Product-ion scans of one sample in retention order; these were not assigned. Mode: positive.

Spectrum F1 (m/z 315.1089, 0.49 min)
strong (>30%): 149.0601 105.0341
medium (5-30%): 315.1053 156.0656 154.0898 150.0624
weak (<5%): 203.0578 138.0909 109.0306

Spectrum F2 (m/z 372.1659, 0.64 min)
strong (>30%): 121.0286
medium (5-30%): 210.1115 209.9897 122.0320 90.0921
weak (<5%): 207.9911

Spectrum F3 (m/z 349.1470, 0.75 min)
strong (>30%): 349.1470
medium (5-30%): 187.0953
weak (<5%): 347.1655

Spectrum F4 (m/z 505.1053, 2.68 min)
strong (>30%): 505.1067
medium (5-30%): 425.1519 409.1813 365.1265 341.1234 334.9975 323.1181 316.9843 298.9743 281.1061 274.9758 256.9600 219.0160 177.0080 158.9970
weak (<5%): 324.1177 299.1136 170.9950

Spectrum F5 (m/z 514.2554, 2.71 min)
strong (>30%): 512.1254 511.1236 259.0965
medium (5-30%): 514.2515 497.2401 496.2403 372.1904 304.9877 260.1026 256.1669 255.1527 239.1401 238.1575 212.1709 142.9383 112.1134

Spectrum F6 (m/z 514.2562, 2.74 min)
strong (>30%): 514.2563 511.1207 259.0971
medium (5-30%): 512.1268 497.2413 496.2460 486.2646 425.1776 373.1969 372.1899 260.1004 256.1672 255.1553 239.1479 238.1550 155.1177 142.9391 129.1375

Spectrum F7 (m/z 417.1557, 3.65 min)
strong (>30%): 167.0702
medium (5-30%): 417.1556 387.1475 233.0830 205.0868 181.0482 174.0657 173.0602 168.0716
weak (<5%): 145.0649

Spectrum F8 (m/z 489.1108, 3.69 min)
strong (>30%): 489.1108 334.9958 316.9854
medium (5-30%): 427.1642 409.1550 363.0766 326.1374 325.1330 307.1227 298.9740 289.1147 274.9738 256.9648 237.0294 219.0181 177.0083 158.9969 137.0954

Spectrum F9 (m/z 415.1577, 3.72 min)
strong (>30%): 415.1581
medium (5-30%): 413.2126 413.1825 355.1287 353.1574 347.0964 345.0794 329.0851 285.0940 237.1052 219.0977 185.0419 181.0493 173.0642 167.0687
weak (<5%): 354.1672 287.0783

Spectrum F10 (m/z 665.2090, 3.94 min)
strong (>30%): 622.0281 417.1555 167.0706
medium (5-30%): 623.0342 471.0901 418.1592 388.1477 387.1437 235.0958 233.0817 181.0514 173.0585
weak (<5%): 472.0966 205.0875 168.0725

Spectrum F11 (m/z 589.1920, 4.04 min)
strong (>30%): 311.1273 175.0742 137.0601
medium (5-30%): 558.0211 375.9905 324.1294 323.1261 312.1292 292.1108 291.1033 279.1013 251.1073 247.0776 199.0771 187.0759 176.0808 161.0613 127.0405

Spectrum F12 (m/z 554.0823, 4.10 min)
strong (>30%): 379.0334 361.0240 287.0553
medium (5-30%): 513.1001 505.0656 487.0558 471.0896 403.0359 380.0363 362.0282 343.0148 309.0383 308.0326 303.0504 288.0594 271.0436 227.0523
weak (<5%): 304.0523

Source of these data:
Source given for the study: food metagenome
Instrument: maXis
Preparation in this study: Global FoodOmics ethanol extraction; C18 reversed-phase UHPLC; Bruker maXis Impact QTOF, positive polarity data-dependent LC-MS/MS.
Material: borage blue leaf
Extract: ethanol
Food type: Borage
Setting: food
Method: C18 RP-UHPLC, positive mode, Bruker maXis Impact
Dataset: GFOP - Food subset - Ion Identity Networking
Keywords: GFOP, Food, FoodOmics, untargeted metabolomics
